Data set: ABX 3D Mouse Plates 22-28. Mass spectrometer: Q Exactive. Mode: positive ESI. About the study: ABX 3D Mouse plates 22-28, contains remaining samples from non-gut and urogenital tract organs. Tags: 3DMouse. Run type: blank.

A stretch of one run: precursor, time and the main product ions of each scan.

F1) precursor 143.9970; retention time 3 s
M/Z: 84.9599, 122.0194, 120.0238, 102.9704, 97.0078, 120.9808, 104.0088, 121.9663, 78.9973
int: 999, 657, 150, 128, 57, 34, 29, 23, 23

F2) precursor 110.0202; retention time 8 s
M/Z: 87.0042, 105.0036, 77.9991, 67.0547, 100.0245, 88.0045, 81.0701, 86.0067, 82.0654, 68.9823, 81.0337, 96.0096, 56.9655, 70.0129
int: 999, 190, 157, 120, 98, 94, 43, 39, 34, 33, 32, 31, 21, 20

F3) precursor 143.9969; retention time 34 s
M/Z: 84.9598, 122.0193, 120.0237, 102.9703, 97.0076, 120.9810, 104.0087, 116.9719
int: 999, 573, 162, 130, 47, 35, 23, 21

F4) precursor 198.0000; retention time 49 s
M/Z: 174.9850, 91.0541, 198.0006, 156.9749, 166.8531, 174.2197, 62.9088
int: 999, 589, 324, 82, 65, 56, 45

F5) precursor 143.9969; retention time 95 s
M/Z: 84.9599, 122.0194, 120.0238, 79.0181, 102.9704, 97.0077, 104.0088, 120.9807, 88.0233, 70.0129, 121.9662, 102.0131, 56.9653, 78.9972, 116.9718
int: 999, 690, 173, 123, 119, 63, 36, 30, 29, 28, 26, 25, 23, 22, 22

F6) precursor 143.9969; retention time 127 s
M/Z: 84.9599, 122.0194, 120.0237, 102.9704, 97.0077, 79.0181, 104.0089, 120.9807, 102.0132, 121.9663, 78.9973, 88.0233
int: 999, 786, 252, 141, 89, 60, 33, 30, 29, 26, 25, 23

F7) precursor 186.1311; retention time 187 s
M/Z: 163.1150, 93.0368, 84.9599, 61.0109, 79.0213, 75.0264, 95.0159, 145.1044, 88.0217, 77.0055, 107.0525, 163.0037, 186.1287, 98.9864, 62.9901, 102.9701, 83.0856, 127.0934
int: 999, 497, 466, 440, 417, 342, 292, 286, 183, 97, 97, 88, 71, 67, 67, 55, 54, 51

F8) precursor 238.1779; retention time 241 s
M/Z: 238.1775, 89.0597, 149.0606, 139.0558, 90.0348
int: 999, 108, 68, 51, 49

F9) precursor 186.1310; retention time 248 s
M/Z: 163.1149, 93.0367, 79.0212, 61.0109, 75.0264, 95.0159, 145.1044, 107.0523, 77.0055, 84.9597, 62.9901, 127.0937, 121.0680, 186.1311, 81.0004, 164.1171, 88.0217, 163.0025
int: 999, 512, 504, 418, 291, 284, 270, 145, 126, 124, 103, 60, 58, 49, 48, 40, 38, 37

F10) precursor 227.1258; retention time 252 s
M/Z: 227.1253, 209.1530, 84.9600, 221.9065, 90.9768, 69.0703, 185.8261, 196.1978, 66.0402
int: 999, 262, 92, 79, 77, 73, 70, 66, 61

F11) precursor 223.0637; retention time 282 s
M/Z: 155.9749, 223.0638, 200.9721, 176.9814, 177.9568, 199.9961, 153.9591, 137.9639, 84.9599, 159.9458, 159.9690, 84.9378, 156.9826, 171.1223, 102.9482, 125.9637, 133.1007, 73.0470
int: 999, 803, 659, 519, 519, 441, 357, 286, 148, 117, 93, 88, 84, 77, 75, 74, 72, 53

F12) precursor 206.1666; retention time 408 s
M/Z: 115.9641, 191.1430, 133.9747, 184.0018, 165.9912, 113.9638, 156.9909, 116.9720, 192.1467, 206.1670, 114.9655, 150.0271, 131.9744
int: 999, 561, 235, 117, 100, 65, 38, 38, 36, 35, 35, 32, 27
